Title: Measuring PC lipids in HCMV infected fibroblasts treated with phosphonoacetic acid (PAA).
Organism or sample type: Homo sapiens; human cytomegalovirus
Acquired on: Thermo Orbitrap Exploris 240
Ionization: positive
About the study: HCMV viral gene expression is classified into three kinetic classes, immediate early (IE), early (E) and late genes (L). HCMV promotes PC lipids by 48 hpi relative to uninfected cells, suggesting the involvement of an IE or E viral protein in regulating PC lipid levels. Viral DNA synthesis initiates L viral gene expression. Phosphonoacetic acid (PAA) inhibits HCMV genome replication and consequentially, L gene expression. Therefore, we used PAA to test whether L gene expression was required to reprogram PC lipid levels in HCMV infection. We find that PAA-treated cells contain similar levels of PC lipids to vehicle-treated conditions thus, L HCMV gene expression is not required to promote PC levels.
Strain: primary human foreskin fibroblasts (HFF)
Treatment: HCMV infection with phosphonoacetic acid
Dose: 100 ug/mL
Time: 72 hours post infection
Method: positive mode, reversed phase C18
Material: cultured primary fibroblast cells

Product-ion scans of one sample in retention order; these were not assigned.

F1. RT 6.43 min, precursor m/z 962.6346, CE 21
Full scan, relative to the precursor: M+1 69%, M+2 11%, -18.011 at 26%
++++ (> 50 %): 962.6354
+++ (15–50 %): 443.1697 591.2225 609.2326
++ (4–15 %): 219.1743 499.2321 555.2952 563.2291 665.2945
+ (≤ 4 %): 102.1277 205.1224 295.1175 444.1738 611.3552 647.2842 667.4215 703.3469 721.3580

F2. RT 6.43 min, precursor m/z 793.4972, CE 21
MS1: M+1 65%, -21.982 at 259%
++++ (> 50 %): 793.4953
+ (≤ 4 %): 88.0215 146.8375 184.0735 339.2889 340.2929 437.2022 455.2126 463.2184 481.2303 565.2852 624.7773

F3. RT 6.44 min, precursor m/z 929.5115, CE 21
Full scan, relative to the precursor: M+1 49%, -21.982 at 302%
++++ (> 50 %): 929.5124
+++ (15–50 %): 286.9902
+ (≤ 4 %): 305.0017 793.4973

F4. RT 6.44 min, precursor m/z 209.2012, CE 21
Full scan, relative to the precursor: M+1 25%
++++ (> 50 %): 209.2011
++ (4–15 %): 149.0233
+ (≤ 4 %): 167.0339

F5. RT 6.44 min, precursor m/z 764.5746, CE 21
++++ (> 50 %): 102.1277
+++ (15–50 %): 575.5024 764.5767
++ (4–15 %): 184.0734

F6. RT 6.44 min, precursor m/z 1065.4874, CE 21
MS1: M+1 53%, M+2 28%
++++ (> 50 %): 929.5121 1065.4839
+++ (15–50 %): 286.9901
++ (4–15 %): 793.4950 930.5165

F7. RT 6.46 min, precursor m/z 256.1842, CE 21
++++ (> 50 %): 256.1841
++ (4–15 %): 194.0093
+ (≤ 4 %): 88.0757 102.0913

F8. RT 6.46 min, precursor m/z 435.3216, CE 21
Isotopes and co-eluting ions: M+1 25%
++++ (> 50 %): 146.9632 232.5202 310.4019 435.3231
+++ (15–50 %): 63.7156 69.0587 74.2183 77.5595 109.5118 111.3157 125.6822

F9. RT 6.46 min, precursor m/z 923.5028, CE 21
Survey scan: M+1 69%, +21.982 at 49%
++++ (> 50 %): 923.5007
++ (4–15 %): 298.9933
+ (≤ 4 %): 156.8316 166.1574 232.2040 278.8234 307.7816 339.2886 343.1951 429.9407 430.1524 479.1856 483.9434 531.0998 661.7607 723.5397

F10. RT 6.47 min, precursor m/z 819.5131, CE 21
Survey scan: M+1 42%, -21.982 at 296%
++++ (> 50 %): 819.5119
+ (≤ 4 %): 203.0850 463.2203 481.2300

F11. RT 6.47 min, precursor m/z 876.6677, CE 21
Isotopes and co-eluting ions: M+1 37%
++++ (> 50 %): 102.1277 876.6689
+++ (15–50 %): 339.2893
++ (4–15 %): 819.5136

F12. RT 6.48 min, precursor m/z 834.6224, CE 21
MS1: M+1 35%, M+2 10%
++++ (> 50 %): 339.2893 834.6216
++ (4–15 %): 184.0738 283.0188 698.5285

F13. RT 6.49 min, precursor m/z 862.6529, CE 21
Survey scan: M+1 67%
++++ (> 50 %): 264.2684 862.6503
+++ (15–50 %): 339.2892 520.5081 602.5230 844.6136
++ (4–15 %): 184.0736 252.2687 502.4987 538.5194
+ (≤ 4 %): 200.1794 279.0756 282.2805 340.2935 726.4986 819.5227

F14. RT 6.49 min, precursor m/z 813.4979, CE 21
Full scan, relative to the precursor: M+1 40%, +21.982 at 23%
++++ (> 50 %): 813.4989
+++ (15–50 %): 475.2193
++ (4–15 %): 184.0733 457.2021
+ (≤ 4 %): 136.9399 279.2558 339.2898 549.2504 553.5114 697.5282

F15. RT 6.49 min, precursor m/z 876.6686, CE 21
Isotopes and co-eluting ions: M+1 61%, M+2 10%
++++ (> 50 %): 102.1277
+++ (15–50 %): 103.1309 339.2894 340.2925 819.5117
++ (4–15 %): 601.5186 820.5187

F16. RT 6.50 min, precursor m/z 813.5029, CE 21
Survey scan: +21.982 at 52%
++++ (> 50 %): 813.4988
+++ (15–50 %): 475.2194
++ (4–15 %): 184.0733 457.2024
+ (≤ 4 %): 108.1094 136.9397 252.0554 331.6877 339.2878 652.8130

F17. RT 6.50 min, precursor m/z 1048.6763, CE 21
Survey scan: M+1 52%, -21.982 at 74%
++++ (> 50 %): 1048.6749
+ (≤ 4 %): 886.6191

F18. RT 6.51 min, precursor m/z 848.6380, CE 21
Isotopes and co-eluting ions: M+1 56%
++++ (> 50 %): 339.2893 848.6387
+++ (15–50 %): 589.5195
++ (4–15 %): 184.0736 373.1428 444.9013 459.2475 486.2671 548.0374 595.3090 643.1868 712.4851
+ (≤ 4 %): 147.9613 147.9701 399.1502

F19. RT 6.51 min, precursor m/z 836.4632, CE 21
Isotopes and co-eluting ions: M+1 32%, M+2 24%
++++ (> 50 %): 700.4877 836.4698
+++ (15–50 %): 146.9815 517.4228 641.4142
++ (4–15 %): 184.0730 339.2892 340.2917 495.4409

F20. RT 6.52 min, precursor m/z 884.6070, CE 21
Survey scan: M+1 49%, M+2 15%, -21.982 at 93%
++++ (> 50 %): 884.6069
+ (≤ 4 %): 283.0190

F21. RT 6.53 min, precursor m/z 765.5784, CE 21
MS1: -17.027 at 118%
++++ (> 50 %): 102.1277 765.5879
+++ (15–50 %): 184.0733
++ (4–15 %): 103.1311 146.0174 185.0772 244.1521 364.1603 392.3462 440.9289 562.4448 624.7928

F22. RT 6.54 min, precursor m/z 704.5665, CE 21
++++ (> 50 %): 184.0732

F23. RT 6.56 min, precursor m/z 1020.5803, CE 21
++++ (> 50 %): 884.6072
+++ (15–50 %): 1020.5781
++ (4–15 %): 264.2686 885.6081

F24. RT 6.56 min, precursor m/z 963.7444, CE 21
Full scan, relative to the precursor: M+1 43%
++++ (> 50 %): 203.0850 520.5085 862.6256
+++ (15–50 %): 102.1278 243.9764 264.2687 286.9916 412.2238 610.2341 725.9419 844.6161
++ (4–15 %): 274.7141 278.0735 502.4971 604.4459 939.6171

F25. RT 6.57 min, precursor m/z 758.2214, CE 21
++++ (> 50 %): 339.2893 758.2215
+++ (15–50 %): 184.0732 203.0850 281.0505 299.0616 340.2921 355.0702 359.0283 429.0890
++ (4–15 %): 149.0450 221.0844 341.0182 415.0365 503.1067 700.4891 739.5273 740.5297

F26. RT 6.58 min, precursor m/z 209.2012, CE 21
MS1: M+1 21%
++++ (> 50 %): 209.2011
++ (4–15 %): 149.0233
+ (≤ 4 %): 135.0805 167.0337

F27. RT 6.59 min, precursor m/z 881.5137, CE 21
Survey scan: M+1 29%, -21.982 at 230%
++++ (> 50 %): 881.5124
+++ (15–50 %): 286.9902
+ (≤ 4 %): 305.0009

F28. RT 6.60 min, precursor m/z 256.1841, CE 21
++++ (> 50 %): 256.1840
++ (4–15 %): 194.0093
+ (≤ 4 %): 88.0756

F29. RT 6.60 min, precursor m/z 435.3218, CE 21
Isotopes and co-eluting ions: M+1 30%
++++ (> 50 %): 435.3247
+++ (15–50 %): 71.9167 86.0268 87.0616 89.8751 136.1028 138.9971 155.0443 208.1174 211.7572 234.2428 255.0463 271.3177 314.8513 362.8204

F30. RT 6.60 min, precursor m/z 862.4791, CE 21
++++ (> 50 %): 726.5035 862.4729
+++ (15–50 %): 146.9816 543.4375 602.5213 667.4301
++ (4–15 %): 184.0725 264.2686 283.0188 520.5078 521.4559 601.5134 727.5013 844.6148
